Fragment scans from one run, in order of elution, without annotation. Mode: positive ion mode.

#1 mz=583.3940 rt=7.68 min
mz,intensity
583.3907,100
581.3307,48
209.0742,43
175.1294,39
581.2742,39
285.1748,28
406.7163,28
206.1347,27
222.1245,26
197.1421,25
463.3395,24
202.1620,23
580.4278,23
291.6816,22
319.1538,22
123.0777,22
329.1767,22
338.2444,22
157.1047,21
310.2387,21
447.3159,21
473.5619,21
114.8855,21
326.2006,21
537.4150,21
562.5003,21
580.3008,21
233.1749,20

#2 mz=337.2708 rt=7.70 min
mz,intensity
224.1284,100
225.1328,26
226.0397,21
141.0476,20
151.1111,19
198.9013,18
109.0981,17
163.0705,17
165.0923,17
181.1008,17
143.9748,16
157.1000,16
138.0078,15
105.0044,15
121.1030,15
224.1644,15
123.0911,14
145.0251,14
213.0707,14
64.9993,14
125.1288,14
149.0531,14
169.1576,14
195.0811,14
131.0915,14
275.2272,14
276.2021,14
324.1875,14

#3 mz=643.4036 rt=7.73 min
mz,intensity
341.1787,100
342.1811,22
325.1997,20
359.1899,12
343.1862,6
345.1728,5
388.2496,5
392.3124,4
363.3028,4
374.2985,3
327.1934,3
641.4198,3
323.1526,3
326.2057,3
360.1940,3
317.1022,2
364.2170,2
343.1336,2
215.0508,2
417.2851,2
427.3016,2
179.0655,2
277.1061,2
328.1414,2
286.7570,2
362.7106,2
347.8254,2
338.2228,2

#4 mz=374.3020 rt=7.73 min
mz,intensity
179.1424,100
109.1022,29
131.0026,26
130.0748,17
107.0875,16
154.9370,16
237.2318,15
317.1448,15
119.0833,15
372.1492,15
112.9948,14
161.1294,14
303.1147,14
289.2430,14
117.0935,13
133.1068,13
185.1028,13
110.9771,13
123.0814,13
361.3321,13
122.0708,12
250.0805,12
260.1801,12
328.2172,12
184.9945,12
321.2484,12
135.0959,12
342.1766,12

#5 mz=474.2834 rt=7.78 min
mz,intensity
474.2848,100
202.1192,46
220.1295,45
165.0885,39
174.1221,39
414.2567,36
415.2575,34
362.1532,33
235.1271,31
354.2370,30
345.1058,29
238.1429,26
185.1162,25
458.3404,25
186.1222,24
387.3327,24
129.0891,24
242.1309,23
247.1241,23
109.0668,23
166.0961,23
264.0919,23
325.2343,22
348.2632,22
364.2926,22
254.1761,22
285.1815,22
185.0701,21

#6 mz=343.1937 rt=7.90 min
mz,intensity
343.1938,100
105.0024,26
119.0868,24
285.1585,21
181.1035,20
199.1372,20
165.0591,20
144.0107,19
147.1204,19
203.0944,19
131.0211,19
195.1354,19
214.1354,19
165.0213,18
137.0974,18
151.0402,17
212.0754,17
244.0895,17
279.0975,17
93.0761,17
180.9616,17
205.0542,17
220.9635,17
109.0981,16
135.1203,16
139.0104,16
189.1241,16
191.1881,16

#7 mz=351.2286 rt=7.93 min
mz,intensity
98.0593,100
291.1155,69
311.1364,58
196.1064,54
123.0820,53
203.1193,51
235.1309,50
351.2330,50
133.0996,48
349.1872,48
177.0387,47
222.1805,47
160.1275,46
179.1410,46
199.0972,45
249.1177,45
164.1011,44
119.0895,44
213.1165,43
219.1382,43
121.1027,42
159.0037,42
175.0554,42
294.1748,42
305.2315,41
156.0883,40
195.0987,40
199.0748,40

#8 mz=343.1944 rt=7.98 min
mz,intensity
343.1931,100
111.9858,43
341.1761,41
193.0522,40
134.1076,38
107.0518,36
289.2635,36
147.0021,35
189.1761,35
192.0532,35
159.1172,33
91.0573,32
113.0562,32
177.0869,32
241.0763,32
236.1602,31
269.1023,31
95.0855,30
117.0720,30
191.0863,30
119.0833,30
145.0348,30
145.0988,30
153.0231,30
185.1300,30
234.0361,30
189.0885,29
209.1349,29

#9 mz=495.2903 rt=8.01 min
mz,intensity
493.2774,100
139.0762,65
165.0544,64
185.0802,59
184.0704,57
435.2607,55
168.0793,54
436.2697,51
493.3174,50
97.0245,42
343.1920,41
95.0877,40
163.0681,40
391.2566,40
109.0649,39
257.1490,39
302.1387,39
381.1431,39
123.0382,38
183.0615,38
234.1093,38
309.3146,38
111.0086,37
111.0841,37
191.1139,37
205.0507,37
137.0952,36
164.0379,36

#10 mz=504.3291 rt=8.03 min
mz,intensity
504.3297,100
197.0810,77
179.0703,75
236.1270,69
502.3748,55
291.2336,52
502.3132,46
447.2800,43
332.1871,43
254.1356,42
392.2082,39
249.1090,37
501.3697,34
121.0965,32
191.1011,30
345.2432,30
379.2528,28
156.1037,26
310.2136,26
459.2877,25
165.0887,25
234.1167,24
267.0960,24
169.0893,24
293.2172,24
209.0860,23
305.2429,23
458.7845,23

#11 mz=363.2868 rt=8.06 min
mz,intensity
179.1421,100
361.2694,57
123.0791,51
343.1893,50
215.0272,41
307.2206,40
361.2019,37
174.7898,29
202.9946,29
109.0626,28
231.0340,28
155.8897,27
165.9913,27
239.0190,27
132.9927,26
137.0925,26
153.9919,26
157.0174,26
195.0100,26
165.0153,25
191.0374,25
179.1068,25
193.0533,24
215.0826,24
217.0135,24
238.1091,24
277.1386,24
221.0105,24

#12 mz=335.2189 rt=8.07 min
mz,intensity
168.0273,100
165.0461,47
187.0657,46
284.1507,40
283.1451,39
169.0358,38
119.0882,37
127.1158,36
107.0743,36
319.1786,36
159.1195,34
171.0889,33
153.0918,33
210.0597,33
224.0935,33
266.2733,32
97.1047,31
224.1284,31
121.0679,30
123.1197,30
217.0283,30
138.1106,30
175.0715,30
227.0881,30
205.0618,29
121.0989,27
203.1084,27
257.0432,27

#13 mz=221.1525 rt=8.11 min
mz,intensity
91.0563,100
197.0588,52
106.0801,50
131.0037,49
194.0972,45
98.9728,43
105.0637,39
152.0645,38
119.0857,35
171.0294,35
132.9555,31
128.9832,29
162.1393,29
100.9691,25

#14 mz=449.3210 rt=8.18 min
mz,intensity
431.3108,100
335.2229,78
447.2955,54
339.2876,47
432.3119,42
203.1115,32
179.1402,30
123.1181,29
160.0475,28
281.1629,28
249.1467,27
138.0595,26
139.1113,26
262.2423,26
149.1358,25
256.1827,25
393.2590,25
109.1044,25
261.1862,24
211.1026,24
322.2375,24
340.2889,24
137.0485,23
173.1284,23
349.1595,23
122.0313,22
137.0951,22
413.3347,22

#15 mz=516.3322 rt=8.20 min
mz,intensity
516.3292,100
404.2019,66
456.3067,63
248.1282,34
405.2057,26
181.0930,26
344.1798,25
266.1379,22
457.3121,22
167.0675,20
349.0928,20
213.0701,19
345.2582,19
185.1383,18
513.3374,18
445.2630,18
209.0802,18
249.1877,17
166.0554,17
183.1181,17
135.0035,17
459.1942,17
85.0923,16
431.3875,16
440.7491,16
272.9637,16
453.2806,16
220.1308,15

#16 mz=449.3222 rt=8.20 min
mz,intensity
447.2963,100
432.3162,50
339.2875,39
431.3166,31
124.9598,28
293.0948,28
415.2106,28
389.2515,28
177.0817,27
349.1561,27
245.1231,26
297.6889,26
247.1247,26
291.1116,26
137.0579,25
447.7539,25
208.9797,24
205.1134,24
233.1511,24
207.1309,23
335.2250,23
359.3000,23
95.0895,23
192.9591,23
278.1774,23
434.3334,23
263.0844,22
350.1758,22

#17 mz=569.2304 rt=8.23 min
mz,intensity
569.2291,100
280.1475,71
249.1090,68
234.1529,67
567.3395,64
276.2353,63
454.3021,59
383.3475,57
195.0715,55
290.2122,55
336.1362,53
527.3710,53
201.1251,52
433.3879,52
351.2326,50
566.4499,50
252.1402,50
567.2720,50
203.1171,48
265.1414,47
374.4491,47
207.1393,46
500.3833,46
233.0780,45
337.1843,45
536.4830,45
123.0470,44
147.0842,44

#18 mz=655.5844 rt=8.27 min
mz,intensity
339.2849,100
340.2895,50
335.2183,43
336.2221,32
337.2213,12
345.2108,10
351.2235,8
575.3613,8
363.2126,7
341.2915,7
311.1898,7
337.2762,6
305.1139,6
383.1958,6
336.2755,6
337.2832,6
149.0579,6
544.6036,5
131.0732,5
335.1353,5
652.3553,5
334.7069,5
447.3204,5
500.2269,5
336.7893,5
347.2397,5
348.2263,5
447.4008,5

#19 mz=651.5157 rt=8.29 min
mz,intensity
335.2180,100
339.2872,49
336.2203,19
340.2881,7
249.1091,7
337.2268,6
337.2731,6
341.2902,6
189.1324,6
649.4869,5
345.2120,5
306.1826,5
195.1439,5
373.2639,5
207.1337,4
486.8566,4
226.9565,4
290.1851,4
307.1550,4
379.1705,4
133.0886,4
309.0556,4
193.0835,4
204.8398,4
334.2778,4
336.7642,4
277.1627,4
335.7824,4

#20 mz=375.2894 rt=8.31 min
mz,intensity
179.1443,100
109.1022,84
123.0808,46
180.1445,44
135.0823,43
125.1199,35
177.0630,34
97.1048,32
123.1132,32
78.0333,31
269.1426,31
195.1381,30
121.0964,29
131.0095,29
201.1306,29
332.2610,28
179.1028,28
124.0824,27
173.1336,27
189.0178,27
189.1679,27
151.0010,27
193.1553,27
301.2534,27
117.0698,26
120.0819,26
133.0990,26
151.1526,26

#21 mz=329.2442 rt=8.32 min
mz,intensity
309.1743,100
261.1410,96
230.1488,95
175.1138,91
121.0986,88
157.0152,88
231.0949,88
265.2404,88
122.0687,86
123.0823,86
141.0641,86
279.2038,86
271.1610,84
299.2134,84
190.0476,82
247.1557,82
131.0014,80
267.1837,80
135.0381,79
172.1241,79
272.2338,77
98.9710,75
101.0250,75
124.1312,75
203.1029,73
119.0377,71
191.9980,71
123.0492,70

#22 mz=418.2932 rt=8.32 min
mz,intensity
418.2901,100
306.1646,40
361.2528,30
170.0986,28
125.0607,23
187.1094,22
305.1767,22
332.2936,22
220.0384,22
130.9594,21
249.1094,20
107.0044,20
143.0164,20
352.6678,20
224.1316,19
225.1488,19
303.0836,19
207.0619,18
245.1166,18
293.1660,18
416.3344,18
164.9900,18
360.1943,18
174.1696,18
145.1019,17
280.1658,17
291.1563,17
304.1629,17

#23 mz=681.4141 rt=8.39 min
mz,intensity
681.4133,100
181.0875,33
293.1746,31
175.1365,28
679.4570,25
318.1773,21
119.0899,21
623.3625,20
277.1789,20
293.1410,19
309.2690,19
408.2679,19
157.1025,19
275.1315,18
221.1145,18
471.3001,18
524.4133,18
197.0670,17
347.3098,17
108.0860,17
409.1894,17
417.1471,17
211.1514,16
677.4435,16
233.1722,16
247.2594,16
607.4009,16
270.9809,16

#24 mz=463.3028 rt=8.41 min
mz,intensity
463.3028,100
431.3205,39
443.3487,27
461.3609,25
389.2430,22
351.1830,22
221.1089,21
373.3445,20
461.2558,19
239.0931,17
283.1452,17
191.1054,17
461.3202,17
395.2742,16
121.0964,15
273.1606,15
373.3086,15
123.1176,14
221.1282,14
337.2573,14
377.1844,14
444.3508,14
237.1091,14
225.0382,14
321.2376,14
403.2760,14
142.9425,13
193.0860,13

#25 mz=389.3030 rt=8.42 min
mz,intensity
189.0047,100
174.9886,73
149.0190,68
179.1463,60
275.1268,56
333.2448,54
186.9841,48
95.0893,46
136.0739,46
225.0800,46
125.0642,45
198.0207,45
259.2050,45
347.1872,45
193.0528,43
232.1125,43
220.1239,42
303.2296,42
195.8477,41
290.2119,41
204.9820,40
223.0957,40
228.1151,40
331.2603,40
216.1291,39
387.2162,39
161.1395,39
187.0032,39

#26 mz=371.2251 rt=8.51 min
mz,intensity
371.2275,100
110.9750,29
142.9973,29
239.0593,28
137.1306,27
294.9509,27
221.0492,26
247.1118,25
314.2872,25
121.1030,24
133.0035,23
191.1054,23
281.1059,23
105.0714,23
193.0529,22
109.1084,22
147.9810,22
223.0571,22
123.9892,21
163.0781,21
217.0459,21
98.9710,21
101.0570,21
219.0535,21
119.0833,20
123.0778,20
281.1627,19
287.2088,19

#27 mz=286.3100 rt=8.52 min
mz,intensity
284.2963,100
200.1973,31
116.1064,30
225.1726,20
102.0900,19
154.1304,18
119.1115,18
203.0205,18
100.0757,17
97.0606,16
111.0840,16
172.1679,16
183.0721,16
223.2028,15
253.1397,15
117.0707,15
133.1048,15
144.1396,15
151.1452,15
103.1040,14
107.0865,14
115.9826,14
143.0925,14
230.1638,14
130.0703,14
149.1017,14
145.0970,14
114.1317,13

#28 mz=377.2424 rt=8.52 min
mz,intensity
268.1816,100
375.2454,87
179.1388,71
109.1022,55
207.1707,49
295.1936,47
96.0954,45
226.1683,45
123.0425,43
129.0779,43
134.1145,43
249.1277,42
304.1795,41
371.2435,41
227.8236,39
337.2132,39
375.2164,39
149.1284,38
151.1037,38
301.1427,38
91.0535,36
117.0719,36
300.1626,36
109.9938,36
195.0686,36
221.1127,36
124.0092,35
211.0504,35

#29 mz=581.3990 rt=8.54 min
mz,intensity
171.1177,100
107.0846,95
209.1338,83
119.0854,76
299.2013,74
143.0806,68
377.2452,67
139.1140,64
283.2055,64
579.3565,64
178.1690,63
479.3273,62
222.1353,60
250.1730,59
437.3404,58
70.9259,56
372.2336,54
469.2538,53
193.0964,52
228.1361,52
290.1915,52
325.2053,52
173.1322,51
210.1146,51
519.3431,51
135.9624,50
190.1353,50
224.1488,50

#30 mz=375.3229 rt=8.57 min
mz,intensity
375.3216,100
179.1417,56
162.0886,36
245.1045,36
165.0899,35
112.1187,34
167.1473,34
180.1521,32
193.1223,32
265.0574,32
373.2383,32
123.0471,30
121.0857,30
317.1958,30
237.0636,29
302.2184,29
139.0786,28
212.0147,28
268.1773,28
337.1919,28
109.1024,28
153.0257,28
169.1009,28
249.1059,28
319.1582,28
110.0692,27
157.1201,27
276.9274,26

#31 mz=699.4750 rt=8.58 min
mz,intensity
699.4749,100
339.2298,42
697.4958,37
244.1706,34
234.1765,32
393.3462,32
215.1458,31
187.1206,30
454.2898,29
331.2391,28
444.3543,28
157.1054,26
263.1781,26
302.7030,26
259.1703,26
360.2549,25
175.1285,25
226.9513,25
311.1663,24
365.1983,24
406.2119,24
424.8866,24
545.4782,24
568.7977,24
244.8771,23
392.2614,23
606.3425,23
186.1173,23

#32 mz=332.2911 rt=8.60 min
mz,intensity
135.1144,100
133.0999,72
107.0840,71
115.0798,52
205.1958,50
135.0033,46
159.0719,46
117.0719,45
177.1609,45
221.1143,42
120.0932,40
195.0352,37
91.0544,36
266.7771,35
137.1020,35
123.1154,33
249.1748,33
161.9921,31
184.1292,31
261.0541,31
299.1187,31
149.1187,30
330.1455,30
111.0777,27
191.1714,27
178.0681,26
308.0623,26
301.2049,22

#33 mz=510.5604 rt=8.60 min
mz,intensity
510.5608,100
254.2848,17
507.3342,16
492.5498,14
508.3458,9
163.1518,8
375.3290,8
507.3794,7
364.1980,7
95.0874,7
324.2626,7
390.2607,7
455.3927,7
104.1109,7
310.3091,7
158.9614,6
348.2970,6
144.9987,6
197.0752,6
346.2236,6
481.2466,6
145.1090,6
187.1121,6
191.1054,6
291.1145,6
397.2433,6
440.1636,6
123.0805,6

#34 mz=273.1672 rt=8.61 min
mz,intensity
107.0847,100
271.1872,48
117.0676,43
230.1789,43
121.0986,42
243.3001,40
257.9248,40
186.9161,38
225.1696,38
145.0994,37
273.1664,35
243.0456,34
243.1263,33
166.0193,32
185.1109,31
122.0796,27
258.9936,23
123.0734,12

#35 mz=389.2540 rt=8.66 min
mz,intensity
389.2484,100
387.2281,41
123.0834,41
347.2262,41
359.2507,33
203.1129,27
159.1184,26
137.0997,25
247.0775,24
332.1994,24
349.2636,23
350.1532,23
365.2311,23
119.0833,22
383.2117,22
215.1355,22
331.1388,22
179.1398,21
241.1443,21
283.1387,21
335.2661,21
174.1276,21
232.0914,21
123.0426,20
127.1115,20
333.2122,20
137.1301,20
300.1663,20

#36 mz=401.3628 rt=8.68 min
mz,intensity
109.1009,100
121.0652,26
341.2778,21
167.0385,18
229.1528,15
104.1066,15
135.0816,15
188.1339,15
110.1053,14
175.0369,14
187.1089,14
193.0219,14
262.2156,14
111.1152,14
213.0497,13
329.2375,13
351.2031,13
138.1383,13
235.0565,13
266.9878,13
331.2050,12
151.1474,12
217.0864,12
315.2509,12
159.0388,12
163.0649,12
164.1520,12
155.1795,11

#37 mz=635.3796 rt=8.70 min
mz,intensity
635.3758,100
575.3511,58
307.1664,41
405.3279,38
251.1194,36
325.1649,30
632.4652,27
575.3105,27
432.3717,26
435.3650,26
327.1353,25
380.2393,25
125.0216,25
226.9490,24
109.0995,24
137.0550,24
130.9726,23
365.1700,23
394.2251,23
632.4855,23
163.1030,23
193.1353,23
220.9331,23
353.3034,23
212.0398,22
237.1268,22
269.1072,22
633.4271,22

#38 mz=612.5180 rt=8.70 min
mz,intensity
612.5137,100
297.2019,43
177.1625,33
610.5168,29
269.1002,25
354.2011,24
362.1752,23
305.1826,22
431.3087,22
137.1063,20
393.1983,19
256.2596,19
293.1343,19
404.2987,19
609.5196,19
234.1419,18
240.2313,18
278.8970,18
298.2269,17
357.2763,17
222.1329,17
279.1497,17
171.1093,17
283.2750,17
288.1903,17
391.1723,17
407.2415,17
101.0286,16

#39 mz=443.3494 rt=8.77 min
mz,intensity
443.3534,100
441.4092,38
441.3590,25
267.1448,25
368.2395,25
151.1449,20
319.0193,20
373.1869,20
184.1591,20
208.0340,20
253.1146,20
427.2567,20
155.0437,19
265.1868,19
418.4979,19
441.1584,19
223.0900,18
191.1853,18
189.1609,18
329.2314,18
149.0605,17
315.1490,17
387.2863,17
54.9538,17
387.1767,17
137.0944,16
181.0795,16
234.1093,16

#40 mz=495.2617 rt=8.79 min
mz,intensity
495.2628,100
493.3380,12
98.1074,11
477.3151,11
492.2608,11
175.1133,10
299.8517,10
133.1042,10
239.0864,10
319.2600,10
158.9636,9
193.1935,9
493.2853,9
123.1173,9
267.1147,9
205.2039,9
254.2836,9
363.1715,9
97.1006,9
123.0434,9
125.0595,9
256.2679,9
354.0887,9
425.3033,9
429.2942,9
107.0844,8
109.0957,8
113.0601,8

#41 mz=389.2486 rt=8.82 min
mz,intensity
389.2494,100
331.1466,28
123.1218,28
179.1371,23
333.2118,21
335.2651,20
211.0211,19
123.0820,19
287.1375,18
177.0282,18
209.0769,18
218.1936,18
344.2667,18
197.1056,17
213.0092,17
140.9835,16
180.1455,16
332.1877,16
103.9544,16
254.9412,16
107.0886,16
149.0261,16
387.2365,16
171.0002,15
215.1380,15
255.9655,15
263.1223,15
387.2070,15

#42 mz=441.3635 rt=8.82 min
mz,intensity
441.3588,100
321.1586,32
183.1499,27
195.0961,26
134.8783,25
222.0353,25
189.1684,25
277.0954,25
129.0528,24
207.0471,24
192.1796,23
181.0469,23
229.1861,23
438.3538,22
354.1938,22
399.3161,22
127.1112,22
385.2239,22
123.1152,21
138.1361,21
164.0884,21
139.0711,21
213.1632,21
323.2236,21
358.3036,21
137.1354,20
363.3585,20
404.2632,20

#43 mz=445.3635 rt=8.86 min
mz,intensity
445.3641,100
443.2965,19
443.3479,16
379.2599,12
291.2373,11
252.9881,8
275.0822,7
380.2617,7
329.1378,7
133.0358,7
334.2744,7
357.2807,7
97.0696,7
108.0861,7
387.2867,7
141.0539,6
331.1014,6
182.0497,6
199.0334,6
429.2959,6
213.1581,6
240.1318,6
268.1317,6
195.1022,6
142.0542,6
385.2174,6
389.1298,6
429.2664,6

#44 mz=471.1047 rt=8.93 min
mz,intensity
172.1151,100
116.0550,32
268.0201,13
381.2682,11
469.3567,11
136.8669,10
286.0357,10
80.0221,10
172.0042,10
261.2570,10
469.3275,9
190.1274,9
399.2625,9
395.2035,8
415.3699,8
139.0762,8
209.0401,8
397.1923,8
119.0834,8
203.1771,8
289.2501,8
382.7757,8
266.1829,7
270.0383,7
307.1028,7
325.2463,7
363.1850,7
385.2367,7

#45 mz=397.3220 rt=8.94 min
mz,intensity
189.0891,100
161.0941,48
123.1155,45
203.1031,40
251.0890,32
219.0860,31
275.1746,30
95.0880,29
225.0863,29
135.0128,26
149.0947,26
167.0649,26
190.0998,26
312.3253,26
313.2146,26
147.1205,25
171.1160,25
204.1454,25
382.3436,25
112.0870,25
152.1509,25
165.0515,25
100.0870,24
160.9881,24
150.0975,24
167.0289,24
229.1134,24
231.1344,24

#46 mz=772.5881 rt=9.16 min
mz,intensity
772.5878,100
477.3180,40
505.3395,25
439.5234,19
175.1335,18
770.5968,17
226.9515,16
438.5157,16
295.1735,13
117.0979,13
601.4363,13
403.3202,12
477.0994,12
319.2165,12
346.9317,12
769.5609,12
430.9179,12
661.5285,12
614.3669,11
425.1735,11
294.9308,10
319.1808,10
323.1517,10
271.1973,10
362.9282,10
363.2039,10
609.8710,10
317.1416,10

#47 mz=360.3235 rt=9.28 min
mz,intensity
226.9494,100
175.0719,72
205.0821,67
319.2684,65
158.9642,64
122.9809,60
291.2271,57
133.0679,56
193.1389,55
157.0103,53
273.1446,53
231.0861,51
344.2087,51
191.0616,48
296.0736,48
198.1555,45
303.1570,44
299.1639,43
251.0291,41
236.1451,40
143.1094,39
137.0179,37
358.1578,37
173.9991,35
275.2010,35
301.1847,32
313.2054,25
282.1184,9

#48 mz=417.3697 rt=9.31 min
mz,intensity
417.3693,100
359.2116,27
357.2548,24
107.0520,21
329.2140,20
130.0411,20
263.1612,19
119.0836,18
151.1114,18
278.0781,18
133.0566,18
291.2308,18
361.1552,18
373.2875,18
127.0354,17
346.2023,17
293.1351,17
303.2264,17
321.2135,17
207.1340,16
283.0220,16
359.1816,16
53.0454,16
109.1025,16
138.0221,16
275.1523,16
347.1844,16
415.2254,16

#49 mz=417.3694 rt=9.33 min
mz,intensity
417.3673,100
122.0994,50
143.1044,49
373.2826,46
401.2985,45
271.1511,39
193.0860,34
399.2929,34
140.0824,32
163.1187,32
175.1506,32
415.3585,32
234.1273,32
279.1272,30
127.0732,30
191.0696,30
322.1800,30
325.1090,30
95.0835,29
322.2550,29
286.1910,28
341.1978,28
375.1808,28
275.8151,28
321.1947,28
371.2243,28
321.0414,27
359.2156,27

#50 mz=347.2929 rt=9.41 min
mz,intensity
135.1156,100
273.1276,50
123.0778,46
107.0864,43
121.1013,42
163.1492,42
290.0220,42
285.1884,41
291.1576,39
345.2613,37
345.1850,36
105.0696,35
290.2186,35
328.2603,35
101.0969,34
133.0953,34
136.0483,33
179.1080,33
189.0883,33
190.1737,32
195.1019,32
93.0719,31
192.1827,31
149.1308,31
173.1334,31
186.1318,31
289.1617,30
159.1158,29

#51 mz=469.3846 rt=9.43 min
mz,intensity
469.3878,100
466.5362,6
467.5189,5
467.2593,5
453.6920,5
233.1178,4
256.1225,4
467.8159,4
245.2199,4
101.9837,4
104.9964,4
172.1244,4
280.2928,4
123.0383,4
137.0953,4
151.1113,4
152.1480,4
165.0951,4
334.0457,4
405.3299,4
158.9617,4
361.3215,4
193.0837,4
219.0950,4
253.1443,4
179.0445,3
185.1167,3
324.1737,3

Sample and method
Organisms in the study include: Acropora, Porites
Acquired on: maXis
Study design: Coral holobionts on remote reef islands were sampled along transects across the interface with competing algae or other corals. Samples A to E run from coral, through the interaction zone, into the competitor. The study tests how self versus non-self interactions change the coral metabolome.
Method: maXis qTOF positive mode
Setting: Millennium island
Extract: 70% methanol
Material: coral or algae tissue disc
Transect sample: B
Dataset: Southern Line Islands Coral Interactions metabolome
